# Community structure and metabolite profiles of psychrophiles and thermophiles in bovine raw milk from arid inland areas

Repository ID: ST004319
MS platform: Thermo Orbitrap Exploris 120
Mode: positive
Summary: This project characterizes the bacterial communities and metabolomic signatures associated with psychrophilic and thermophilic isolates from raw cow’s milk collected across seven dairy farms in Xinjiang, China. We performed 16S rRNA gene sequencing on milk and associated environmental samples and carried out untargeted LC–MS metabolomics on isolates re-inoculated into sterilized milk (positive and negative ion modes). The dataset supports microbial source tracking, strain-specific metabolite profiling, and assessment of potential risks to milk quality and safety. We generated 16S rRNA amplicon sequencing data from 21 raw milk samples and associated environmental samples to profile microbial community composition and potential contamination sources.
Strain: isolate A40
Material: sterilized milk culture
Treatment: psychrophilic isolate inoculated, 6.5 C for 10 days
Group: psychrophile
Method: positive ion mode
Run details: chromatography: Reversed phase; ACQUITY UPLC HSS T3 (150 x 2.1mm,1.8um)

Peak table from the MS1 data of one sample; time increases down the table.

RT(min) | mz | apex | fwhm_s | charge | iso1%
0.35 | 304.8925 | 3.6e5 | 34 | - | -
0.35 | 117.9347 | 2.3e5 | 2 | - | -
0.35 | 236.9392 | 1.5e5 | 30 | - | -
0.35 | 126.9556 | 4.0e4 | 19 | - | -
0.35 | 277.8988 | 3.9e4 | 17 | - | -
0.36 | 184.9613 | 2.8e5 | 31 | - | -
0.36 | 109.0225 | 9.5e4 | 5 | - | -
0.36 | 142.9592 | 5.7e4 | 15 | - | -
0.36 | 293.8556 | 5.3e4 | 28 | - | -
0.36 | 150.4574 | 4.3e4 | 13 | - | -
0.36 | 153.9560 | 4.0e4 | 19 | - | -
0.36 | 159.9620 | 2.4e5 | 30 | - | -
0.36 | 254.9497 | 7.6e4 | 26 | - | -
0.36 | 149.9776 | 6.6e4 | 11 | - | -
0.37 | 158.9707 | 1.1e5 | 13 | - | -
0.37 | 242.8844 | 9.1e4 | 30 | - | -
0.37 | 256.8921 | 8.7e4 | 21 | - | -
0.37 | 114.0551 | 4.0e4 | 36 | - | -
0.38 | 239.8894 | 8.6e4 | 26 | - | -
0.38 | 160.9600 | 5.8e4 | 22 | - | -
0.38 | 408.7883 | 5.6e4 | 31 | - | -
0.38 | 185.0923 | 4.1e4 | 35 | - | -
0.38 | 758.2226 | 3.8e4 | 22 | - | -
0.38 | 161.0030 | 3.7e4 | 21 | - | -
0.39 | 117.9348 | 2.4e5 | 16 | - | -
0.39 | 187.9563 | 5.6e4 | 3 | - | -
0.39 | 359.3164 | 4.3e4 | 18 | - | -
0.39 | 138.9911 | 3.8e4 | 10 | - | -
0.39 | 177.9757 | 7.9e4 | 23 | - | -
0.39 | 181.9513 | 7.0e4 | 21 | - | -
0.39 | 263.8658 | 5.7e4 | 11 | - | -
0.39 | 115.9721 | 5.6e4 | 24 | - | -
0.39 | 489.8071 | 3.7e4 | 10 | - | -
0.40 | 158.9532 | 9.5e4 | 3 | - | -
0.40 | 188.9607 | 5.5e4 | 18 | - | -
0.42 | 471.7965 | 4.1e4 | 13 | - | -
0.42 | 135.9455 | 1.9e5 | 30 | - | -
0.42 | 112.5199 | 7.3e4 | 2 | - | -
0.43 | 131.9700 | 5.5e4 | 12 | - | -
0.44 | 124.9561 | 4.2e4 | 28 | - | -
0.44 | 158.9530 | 9.7e4 | 9 | - | -
0.45 | 123.0555 | 3.8e4 | 31 | - | -
0.45 | 158.9547 | 8.6e4 | 8 | - | -
0.46 | 238.9281 | 5.9e4 | 21 | - | -
0.46 | 197.1177 | 3.8e4 | 35 | - | -
0.47 | 158.9697 | 1.1e5 | 7 | - | -
0.47 | 131.9671 | 4.9e4 | 8 | - | -
0.47 | 112.5200 | 5.9e4 | 3 | - | -
0.48 | 271.8735 | 5.5e4 | 19 | - | -
0.48 | 267.9024 | 4.9e4 | 24 | - | -
0.48 | 101.0119 | 1.1e5 | 5 | - | -
0.48 | 370.3557 | 5.5e4 | 19 | - | -
0.49 | 167.9775 | 1.6e5 | 30 | - | -
0.49 | 114.9673 | 8.7e4 | 14 | - | -
0.50 | 158.9700 | 9.7e4 | 8 | - | -
0.50 | 125.9864 | 1.9e5 | 4 | - | -
0.56 | 102.0131 | 5.8e4 | 3 | - | -
0.57 | 102.0131 | 5.6e4 | 4 | - | -
0.58 | 101.0119 | 7.0e4 | 4 | - | -
0.58 | 255.2323 | 3.8e4 | 36 | - | -
0.60 | 178.1230 | 6.2e4 | 21 | - | -
0.60 | 158.9533 | 7.5e4 | 4 | - | -
0.61 | 101.0117 | 5.9e4 | 1 | - | -
0.61 | 324.2176 | 5.4e4 | 14 | - | -
0.61 | 112.5198 | 4.3e4 | 3 | - | -
0.61 | 140.9823 | 3.7e4 | 26 | - | -
0.62 | 125.9644 | 8.4e4 | 7 | - | -
0.62 | 138.9861 | 4.7e4 | 22 | - | -
0.62 | 158.9709 | 7.0e4 | 10 | - | -
0.62 | 161.4830 | 3.9e4 | 2 | - | -
0.62 | 170.4883 | 9.9e4 | 4 | 2 | 32
0.62 | 226.9550 | 7.8e4 | 3 | - | -
0.62 | 106.9921 | 4.1e4 | 10 | - | -
0.63 | 181.9964 | 6.5e4 | 5 | - | -
0.63 | 102.0132 | 5.5e4 | 5 | - | -
0.63 | 142.9592 | 5.9e4 | 9 | - | -
0.64 | 249.9577 | 6.6e4 | 3 | - | -
0.64 | 262.9135 | 4.2e4 | 4 | - | -
0.64 | 355.8651 | 4.0e4 | 2 | - | -
0.64 | 394.8488 | 1.3e5 | 3 | - | -
0.64 | 242.9517 | 6.0e4 | 3 | - | -
0.64 | 231.9158 | 5.4e4 | 3 | - | -
0.64 | 179.9910 | 4.9e4 | 4 | - | -
0.64 | 187.0568 | 4.9e4 | 2 | - | -
0.64 | 158.9727 | 4.5e4 | 7 | - | -
0.64 | 192.0949 | 4.3e4 | 3 | - | -
0.64 | 248.9665 | 4.3e4 | 2 | - | -
0.65 | 299.9644 | 2.7e5 | 2 | - | -
0.65 | 163.9653 | 2.0e5 | 4 | - | -
0.65 | 224.9902 | 1.4e5 | 3 | - | -
0.65 | 273.9503 | 1.1e5 | 2 | - | -
0.65 | 307.8903 | 9.2e4 | 3 | - | -
0.65 | 231.9713 | 9.1e4 | 3 | - | -
0.65 | 303.9218 | 8.3e4 | 3 | - | -
0.65 | 279.8957 | 8.1e4 | 3 | - | -
0.65 | 270.9469 | 7.7e4 | 3 | - | -
0.65 | 285.9097 | 7.3e4 | 5 | - | -
0.65 | 260.0107 | 7.1e4 | 3 | - | -
0.65 | 258.9634 | 6.1e4 | 3 | - | -
0.65 | 283.0265 | 4.8e4 | 3 | - | -
0.65 | 245.9949 | 3.8e4 | 2 | - | -
0.65 | 157.9888 | 3.6e5 | 3 | - | -
0.65 | 258.9376 | 2.7e5 | 2 | - | -
0.65 | 101.0253 | 2.0e5 | 4 | - | -
0.65 | 142.9914 | 1.7e5 | 5 | - | -
0.65 | 117.9799 | 1.0e5 | 3 | - | -
0.65 | 215.9938 | 9.7e4 | 3 | - | -
0.65 | 259.9366 | 9.5e4 | 3 | - | -
0.65 | 188.9790 | 8.6e4 | 3 | - | -
0.65 | 275.9498 | 8.0e4 | 2 | - | -
0.65 | 119.0141 | 8.0e4 | 3 | - | -
0.65 | 300.9374 | 7.8e4 | 4 | - | -
0.65 | 286.9588 | 6.4e4 | 3 | - | -
0.65 | 139.5275 | 6.0e4 | 1 | - | -
0.65 | 340.9172 | 5.4e4 | 2 | - | -
0.65 | 134.9890 | 5.1e4 | 3 | - | -
0.65 | 353.9478 | 5.0e4 | 2 | - | -
0.65 | 401.8540 | 4.8e4 | 2 | - | -
0.65 | 175.9549 | 4.7e4 | 2 | - | -
0.65 | 397.3837 | 4.6e4 | 20 | - | -
0.65 | 258.9296 | 4.1e4 | 3 | - | -
0.65 | 298.9661 | 3.9e4 | 2 | - | -
0.66 | 274.9152 | 3.6e5 | 2 | - | -
0.66 | 117.9597 | 3.1e5 | 7 | - | -
0.66 | 276.9483 | 2.9e5 | 3 | 1 | 22
0.66 | 139.0181 | 2.6e5 | 3 | - | -
0.66 | 145.9547 | 2.4e5 | 4 | - | -
0.66 | 136.0082 | 2.1e5 | 3 | - | -
0.66 | 292.9256 | 1.9e5 | 3 | - | -
0.66 | 100.9672 | 1.6e5 | 3 | - | -
0.66 | 118.0351 | 1.4e5 | 3 | - | -
0.66 | 316.9147 | 1.4e5 | 4 | - | -
0.66 | 168.0509 | 1.3e5 | 3 | - | -
0.66 | 225.9870 | 1.3e5 | 3 | - | -
0.66 | 218.9841 | 1.0e5 | 3 | - | -
0.66 | 221.9313 | 1.0e5 | 3 | - | -
0.66 | 140.0559 | 1.0e5 | 2 | - | -
0.66 | 119.5280 | 9.8e4 | 4 | - | -
0.66 | 184.4857 | 9.0e4 | 5 | - | -
0.66 | 115.4949 | 8.6e4 | 2 | - | -
0.66 | 164.0672 | 8.2e4 | 3 | - | -
0.66 | 263.9474 | 7.4e4 | 4 | - | -
0.66 | 251.8993 | 6.9e4 | 3 | - | -
0.66 | 130.5222 | 6.6e4 | 2 | - | -
0.66 | 346.9091 | 6.5e4 | 2 | - | -
0.66 | 203.0070 | 6.3e4 | 4 | - | -
0.66 | 235.9607 | 6.0e4 | 5 | - | -
0.66 | 315.9418 | 5.4e4 | 2 | - | -
0.66 | 105.4922 | 5.2e4 | 3 | - | -
0.66 | 119.9754 | 5.2e4 | 3 | - | -
0.66 | 286.9241 | 5.1e4 | 3 | - | -
0.66 | 333.8789 | 5.0e4 | 2 | - | -
0.66 | 223.9290 | 4.7e4 | 2 | - | -
0.66 | 429.8487 | 4.6e4 | 2 | - | -
0.66 | 326.9376 | 4.5e4 | 1 | - | -
0.66 | 256.9090 | 4.2e4 | 2 | - | -
0.66 | 267.9393 | 4.0e4 | 4 | - | -
0.66 | 136.0620 | 4.0e4 | 21 | - | -
0.66 | 177.0074 | 3.9e4 | 3 | - | -
0.66 | 344.8740 | 3.8e4 | 3 | - | -
0.66 | 127.0029 | 3.6e5 | 2 | - | -
0.66 | 247.8931 | 3.2e5 | 4 | - | -
0.66 | 102.9704 | 3.1e5 | 3 | - | -
0.66 | 234.9617 | 2.8e5 | 2 | - | -
0.66 | 162.0076 | 2.5e5 | 3 | - | -
0.66 | 249.9262 | 2.2e5 | 3 | - | -
0.66 | 185.0237 | 2.1e5 | 3 | - | -
0.66 | 280.9936 | 1.8e5 | 3 | 1 | 22
0.66 | 293.8987 | 1.6e5 | 4 | - | -
0.66 | 198.9402 | 1.6e5 | 2 | - | -
0.66 | 147.9900 | 1.5e5 | 3 | - | -
0.66 | 273.9176 | 1.5e5 | 2 | - | -
0.66 | 134.9727 | 1.4e5 | 3 | - | -
0.66 | 134.9919 | 1.3e5 | 2 | - | -
0.66 | 116.0021 | 1.1e5 | 3 | - | -
0.66 | 117.9976 | 1.1e5 | 2 | - | -
0.66 | 209.9343 | 1.0e5 | 4 | - | -
0.66 | 130.4921 | 9.4e4 | 3 | - | -
0.66 | 235.9524 | 8.3e4 | 4 | - | -
0.66 | 143.0018 | 7.5e4 | 3 | - | -
0.66 | 120.0268 | 7.5e4 | 3 | - | -
0.66 | 328.8868 | 7.2e4 | 3 | - | -
0.66 | 290.8878 | 7.0e4 | 3 | - | -
0.66 | 141.9937 | 7.0e4 | 3 | - | -
0.66 | 296.9662 | 7.0e4 | 3 | - | -
0.66 | 126.9835 | 6.8e4 | 3 | - | -
0.66 | 356.8948 | 6.0e4 | 3 | - | -
0.66 | 369.9249 | 6.0e4 | 3 | - | -
0.66 | 188.8998 | 5.0e4 | 2 | - | -
0.66 | 279.9111 | 4.6e4 | 3 | - | -
0.66 | 226.9122 | 4.2e4 | 4 | - | -
0.66 | 107.9838 | 4.0e4 | 3 | - | -
0.66 | 417.8651 | 3.9e4 | 3 | - | -
0.66 | 302.9358 | 3.8e4 | 4 | - | -
0.67 | 237.9088 | 3.6e5 | 4 | - | -
0.67 | 214.9181 | 3.1e5 | 2 | - | -
0.67 | 248.9011 | 2.8e5 | 3 | - | -
0.67 | 110.5417 | 2.2e5 | 4 | - | -
0.67 | 102.5356 | 2.0e5 | 3 | - | -
0.67 | 116.9914 | 2.0e5 | 2 | - | -
